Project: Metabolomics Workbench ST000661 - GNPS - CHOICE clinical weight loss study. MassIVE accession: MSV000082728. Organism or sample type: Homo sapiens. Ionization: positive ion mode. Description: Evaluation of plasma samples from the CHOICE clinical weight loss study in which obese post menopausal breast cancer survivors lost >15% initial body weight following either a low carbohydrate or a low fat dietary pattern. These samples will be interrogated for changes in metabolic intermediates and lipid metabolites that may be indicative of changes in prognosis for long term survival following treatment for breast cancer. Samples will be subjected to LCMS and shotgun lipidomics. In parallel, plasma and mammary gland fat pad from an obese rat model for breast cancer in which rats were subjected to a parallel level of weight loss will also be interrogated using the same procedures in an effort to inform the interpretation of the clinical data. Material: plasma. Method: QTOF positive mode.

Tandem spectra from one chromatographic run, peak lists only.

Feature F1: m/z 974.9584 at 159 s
>33%: 637.3040 974.9515 659.2883
8-33%: 581.2415 654.3349
<8%: 966.4455 638.3096 525.1791 656.8029 639.3122

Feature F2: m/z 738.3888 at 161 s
>33%: 738.3920 637.3030
8-33%: 581.2408 102.0936
<8%: 525.1808 659.2841 101.0733 720.3029 581.2740 102.1288 60.0477 664.4928 736.0560 337.0306 100.1155

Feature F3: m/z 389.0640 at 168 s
>33%: 195.0361 116.9687
8-33%: 371.0542
<8%: 389.0644 134.9790 152.9892

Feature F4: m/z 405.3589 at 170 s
>33%: 195.0361 405.3647 323.2256
8-33%: 319.2840 116.9710 149.0210
<8%: 209.1918 341.2438 146.8951 139.0378 241.0184 196.0348 81.0708 319.2721 134.9802 211.0299 167.0394

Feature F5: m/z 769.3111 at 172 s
>33%: 769.3173 195.0359
8-33%: 116.9683 666.1345
<8%: 433.1528 627.2061 116.9740

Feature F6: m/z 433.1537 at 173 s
>33%: 433.1595 377.1124
8-33%: 239.0025 321.0320 195.0279
<8%: 147.1165

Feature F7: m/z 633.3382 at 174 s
>33%: 498.1494 633.3405 633.3289
8-33%: 571.1760 195.0406 59.0625
<8%: 286.1313 195.0545 59.0681

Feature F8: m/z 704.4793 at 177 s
>33%: 704.4805
8-33%: 184.0715
<8%: 195.0473 510.3711 369.3506 294.9112

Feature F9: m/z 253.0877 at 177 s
>33%: 195.0357 116.9687 59.0645
8-33%: 253.0883
<8%: 134.9785 152.9892 114.9520 88.9368

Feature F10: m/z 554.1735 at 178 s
>33%: 371.1013 355.0697
8-33%: 266.9991 223.0630 281.0510 554.1739 207.0331 537.1469
<8%: 297.0855 341.0196 519.1440 285.0111 73.0496 503.1269 445.1271

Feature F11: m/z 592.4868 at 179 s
>33%: 575.4689 557.4610
8-33%: 592.4888 416.3590 539.4326 521.4295 389.3491
<8%: 279.2309 221.1871

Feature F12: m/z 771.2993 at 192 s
>33%: 427.0124 771.3013 711.2758 679.2557
8-33%: 753.2969 324.9029
<8%: 445.0216 711.3232 679.2908 487.0313 232.9887 445.0053 367.2847 753.2764

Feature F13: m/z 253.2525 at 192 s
>33%: 195.0358 116.9690 59.0647
<8%: 134.9782 114.9534 88.9383 152.9906

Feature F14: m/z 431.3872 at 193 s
>33%: 237.0822 195.0345 431.3856 165.0908
8-33%: 116.9686 161.0366
<8%: 217.0179 279.1221 147.1148 375.1255 237.1220 237.0359 225.0090 179.0453 134.9981

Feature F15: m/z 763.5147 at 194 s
>33%: 763.5099
8-33%: 309.2112 727.5355 383.2537 635.4822 653.4945 401.2720 727.5663
<8%: 635.5061 475.2892 419.2109 401.2918 727.5167 327.2242 195.0543

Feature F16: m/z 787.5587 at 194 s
>33%: 443.2663 787.5573 727.5388
8-33%: 309.2089 727.5603 184.0749
<8%: 705.4791 401.2650 383.2475 653.5105 635.4939 400.2709 503.1908 427.0187 769.5260 593.5040 327.2293

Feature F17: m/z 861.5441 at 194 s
>33%: 861.5439 577.2763 503.2400
8-33%: 517.2578
<8%: 325.0360 232.9787 825.4905 801.5042 307.0191 559.2694

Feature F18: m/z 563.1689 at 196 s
>33%: 563.1706
8-33%: 533.1616 117.0119
<8%: 369.0372 326.9936 201.0785 263.0192 89.0209 74.9993 195.0346 371.0606 254.9786

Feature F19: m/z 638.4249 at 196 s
>33%: 638.4229
8-33%: 59.0644 582.2441 518.2726 585.4697
<8%: 527.0166 564.2396 581.2382 353.1991 59.0710

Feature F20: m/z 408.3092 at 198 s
>33%: 250.1756 362.3142 266.1798 195.0338 221.1755
8-33%: 214.1549 116.9736 94.0291 81.0208 307.2541 248.1636
<8%: 195.0466 122.0771

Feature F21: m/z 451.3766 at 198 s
>33%: 116.9681 59.0649
8-33%: 195.0323 59.0705

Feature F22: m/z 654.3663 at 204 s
>33%: 637.3394
8-33%: 654.3669 353.1870 581.2806
<8%: 165.0330

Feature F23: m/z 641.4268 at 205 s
>33%: 219.1731
8-33%: 641.4245
<8%: 184.0889 581.2006 203.1434 195.0366

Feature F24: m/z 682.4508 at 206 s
>33%: 682.4506 637.3477
8-33%: 637.3278 637.3818 59.0687
<8%: 59.0611

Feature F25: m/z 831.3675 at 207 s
>33%: 831.3701 637.3431 619.0040
8-33%: 813.0389 195.0363 441.9878
<8%: 442.9942 618.0021 637.0240 813.0105 619.0477

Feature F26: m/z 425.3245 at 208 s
>33%: 425.3224
8-33%: 195.0394

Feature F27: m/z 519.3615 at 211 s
>33%: 519.3547 458.9770
8-33%: 393.3286
<8%: 459.3372

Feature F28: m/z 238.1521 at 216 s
>33%: 116.9686 196.0396 117.9715 195.0375 196.1096
8-33%: 238.1528 84.0831 116.9833 134.9789 137.0356 152.9903 221.1377 154.0967
<8%: 88.9390 178.0285 87.0465 135.9821 179.1039

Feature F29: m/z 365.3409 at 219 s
>33%: 109.1022 195.0384
8-33%: 67.0571

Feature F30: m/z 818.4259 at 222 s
>33%: 818.4235
8-33%: 758.1647 758.1880 689.3372
<8%: 184.0765

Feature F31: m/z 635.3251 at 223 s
>33%: 635.3304
8-33%: 579.2565 467.1385 523.1961 219.1795 279.1165
<8%: 440.9743 531.0059

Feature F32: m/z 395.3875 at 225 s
>33%: 201.0444 395.3843
8-33%: 292.9998 195.0336 232.9814 294.0154 233.9894 140.9851 97.1054 377.0693 116.9698 377.3790
<8%: 378.3415 151.1451 83.0950 241.2186 137.1322 146.8720 127.0906 95.0851 251.1591 335.0521 57.0768 123.1159 205.1967 148.8976 201.1313 377.3379

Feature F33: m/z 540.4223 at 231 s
>33%: 540.4266
8-33%: 340.3233
<8%: 235.1147 421.3685

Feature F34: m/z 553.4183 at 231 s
>33%: 553.4158 59.0674

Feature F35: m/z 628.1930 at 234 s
>33%: 371.1011 355.0698 628.1936
8-33%: 445.1193 223.0631 281.0509 266.9991 341.0181 429.0886
<8%: 297.0829 593.1572 207.0318 611.1657 241.0738 389.1111 73.0496

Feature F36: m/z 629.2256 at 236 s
>33%: 372.1018 356.0695 355.0704 371.1003 446.1163
8-33%: 223.0623 282.0514 430.0909 266.9969 342.0169 281.0526 267.9966 594.1556 224.0647 445.1213 208.0332 612.1695 341.0150
<8%: 298.0878 356.0944 73.0505 207.0305 371.1343 429.0944 390.1071 446.1675 241.0781 297.0788

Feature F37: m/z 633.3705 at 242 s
>33%: 195.0363
8-33%: 573.1304 498.1506
<8%: 116.9711

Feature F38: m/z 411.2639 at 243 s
>33%: 217.0191
8-33%: 411.2657 355.2038 175.0151 231.0784
<8%: 175.0356

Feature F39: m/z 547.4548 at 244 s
>33%: 530.4355
8-33%: 292.2015
<8%: 233.0042 235.1375 529.5005 487.0291

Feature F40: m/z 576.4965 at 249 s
>33%: 559.4709 576.4943 279.2329
8-33%: 523.4506
<8%: 541.4828 209.1531 261.2188 541.4600 223.1701 137.1305 173.1290 558.4946 95.0858 109.1021 439.4616 411.3252 181.1265 541.4073

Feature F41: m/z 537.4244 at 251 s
>33%: 537.4193
8-33%: 59.0635 59.0751
<8%: 195.0306 195.0424

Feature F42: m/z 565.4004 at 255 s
>33%: 371.0529
8-33%: 195.0357 329.0061
<8%: 310.9981 116.9699 565.4081 268.9500

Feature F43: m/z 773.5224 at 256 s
>33%: 579.4618 713.3766
8-33%: 184.0741 309.1693
<8%: 195.0383

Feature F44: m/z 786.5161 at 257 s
>33%: 786.5220
8-33%: 184.0741
<8%: 350.1710 59.0713 784.1200 768.5325 726.3846 59.0639 332.1763 769.5085

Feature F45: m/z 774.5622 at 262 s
>33%: 774.5595 756.5561
8-33%: 184.0735

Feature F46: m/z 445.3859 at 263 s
>33%: 428.3679
8-33%: 217.1244 445.3886 427.3678 203.1058 324.9785 151.0784 195.0378 427.0282 417.3687 221.1196 175.0763 231.1364
<8%: 341.0155 81.0722 204.1240 202.0975 175.1118 165.0917 147.0777 177.0899 116.9687 251.1411

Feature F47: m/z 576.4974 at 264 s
>33%: 279.2322 576.4910 559.4802 541.4702 559.4633
8-33%: 109.1008
<8%: 95.0863

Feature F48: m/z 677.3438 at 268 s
>33%: 617.1754 677.3438
8-33%: 616.1880 59.0649
<8%: 617.2653 338.3505 195.0372 203.0933 636.3798

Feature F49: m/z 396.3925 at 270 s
>33%: 149.0234
8-33%: 379.2240 295.1949 59.0637 59.0735 202.0445
<8%: 101.0611 295.0287 201.0462 71.0925 121.0286 113.1325

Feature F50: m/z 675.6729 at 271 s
>33%: 184.0724
8-33%: 185.0754 186.0785 338.3397
<8%: 125.0036 675.6671 657.5322 657.5630

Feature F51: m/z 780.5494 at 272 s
>33%: 780.5443
8-33%: 184.0717 695.5262
<8%: 512.4525 721.4732 597.4976 695.4982 636.4248
